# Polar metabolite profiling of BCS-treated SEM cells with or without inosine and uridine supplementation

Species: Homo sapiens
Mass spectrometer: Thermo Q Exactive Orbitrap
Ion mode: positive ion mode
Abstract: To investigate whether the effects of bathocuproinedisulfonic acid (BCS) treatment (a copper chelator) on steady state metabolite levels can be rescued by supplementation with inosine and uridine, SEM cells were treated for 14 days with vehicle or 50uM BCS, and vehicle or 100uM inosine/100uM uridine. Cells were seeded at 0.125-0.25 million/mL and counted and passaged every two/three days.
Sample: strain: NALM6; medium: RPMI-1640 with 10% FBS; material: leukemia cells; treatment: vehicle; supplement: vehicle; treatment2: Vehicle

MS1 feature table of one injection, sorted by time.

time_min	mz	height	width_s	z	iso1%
8.72	126.266	1.1e5	11	-	-
8.74	220.081	2.5e5	31	-	-
8.74	263.002	2.4e5	26	-	-
8.74	96.044	1.9e5	25	-	-
8.74	267.082	1.8e5	15	-	-
8.74	244.165	1.8e5	18	-	-
8.74	394.352	1.7e5	47	-	-
8.74	430.036	1.5e5	11	-	-
8.74	690.132	1.5e5	13	-	-
8.74	297.134	1.5e5	130	-	-
8.74	407.081	1.0e5	9	-	-
8.76	309.079	7.7e5	14	-	-
8.76	530.055	5.7e5	18	-	-
8.76	184.090	3.5e5	8	-	-
8.76	734.566	2.3e5	22	-	-
8.76	376.026	2.0e5	18	-	-
8.76	148.069	1.7e5	14	-	-
8.76	784.583	1.6e5	13	-	-
8.76	308.070	1.6e5	14	-	-
8.76	77.027	1.3e5	13	-	-
8.76	283.175	1.1e5	6	-	-
8.76	322.294	8.4e4	9	-	-
8.78	92.046	3.8e5	22	-	-
8.78	160.060	2.5e5	79	-	-
8.78	170.117	2.4e5	191	-	-
8.78	620.435	2.3e5	101	-	-
8.78	716.155	1.5e5	16	-	-
8.78	382.097	1.2e5	8	-	-
8.78	420.319	1.1e5	14	-	-
8.80	221.003	1.7e5	16	-	-
8.80	281.139	1.7e5	80	-	-
8.80	113.071	1.6e5	17	-	-
8.80	181.090	1.3e5	22	-	-
8.80	428.140	1.2e5	9	-	-
8.81	762.591	3.6e5	80	-	-
8.81	310.112	2.8e5	16	-	-
8.81	446.068	2.7e5	29	-	-
8.81	121.045	2.3e5	18	-	-
8.81	140.011	2.2e5	15	-	-
8.81	438.378	1.7e5	81	-	-
8.81	494.095	1.6e5	15	-	-
8.81	585.148	1.6e5	14	-	-
8.81	812.614	1.3e5	55	-	-
8.81	384.295	1.2e5	9	-	-
8.81	414.124	9.6e4	8	-	-
8.81	101.060	8.8e4	14	-	-
8.83	298.039	4.0e5	30	-	-
8.83	119.086	2.2e5	326	-	-
8.83	128.071	1.6e5	158	-	-
8.85	454.119	6.9e5	22	1	19
8.85	291.068	3.2e5	49	-	-
8.85	336.140	2.9e5	14	-	-
8.85	438.095	2.3e5	25	-	-
8.85	570.129	2.2e5	10	-	-
8.85	364.104	1.2e5	10	-	-
8.85	81.045	9.3e4	20	-	-
8.87	195.003	5.7e5	16	-	-
8.87	475.048	3.7e5	14	-	-
8.87	284.052	1.1e5	17	-	-
8.87	202.071	1.1e5	21	-	-
8.87	150.112	9.3e4	23	-	-
8.89	184.142	6.7e5	7	-	-
8.89	584.145	6.1e5	18	-	-
8.89	279.071	4.3e5	44	-	-
8.89	321.045	2.5e5	15	-	-
8.89	321.079	1.6e5	32	-	-
8.89	190.050	1.3e5	20	-	-
8.89	444.134	1.2e5	18	-	-
8.91	463.088	6.0e5	18	1	19
8.91	261.060	5.8e5	20	-	-
8.91	130.055	2.6e5	27	-	-
8.91	329.047	2.4e5	45	-	-
8.91	399.012	2.2e5	14	-	-
8.91	130.089	1.8e5	15	-	-
8.91	91.054	1.6e5	112	-	-
8.91	167.082	1.4e5	30	-	-
8.91	157.061	1.3e5	14	-	-
8.91	512.125	1.3e5	10	-	-
8.93	138.055	3.0e5	9	-	-
8.93	382.042	2.4e5	20	-	-
8.93	263.049	1.8e5	30	-	-
8.93	790.621	1.6e5	77	-	-
8.93	462.092	1.6e5	17	-	-
8.93	569.146	1.5e5	14	-	-
8.93	174.128	1.2e5	41	-	-
8.93	371.315	1.1e5	35	-	-
8.93	396.198	1.1e5	9	-	-
8.93	752.513	1.1e5	16	-	-
8.93	448.047	1.1e5	5	-	-
8.93	159.029	8.8e4	7	-	-
8.93	138.091	8.7e4	15	-	-
8.95	399.250	7.4e5	191	-	-
8.95	489.115	2.5e5	13	-	-
8.95	325.043	1.8e5	16	-	-
8.95	422.337	1.3e5	86	-	-
8.95	179.064	1.2e5	16	-	-
8.95	436.108	1.2e5	10	-	-
8.95	506.257	1.2e5	15	-	-
8.95	401.070	1.1e5	17	-	-
8.95	389.071	9.7e4	9	-	-
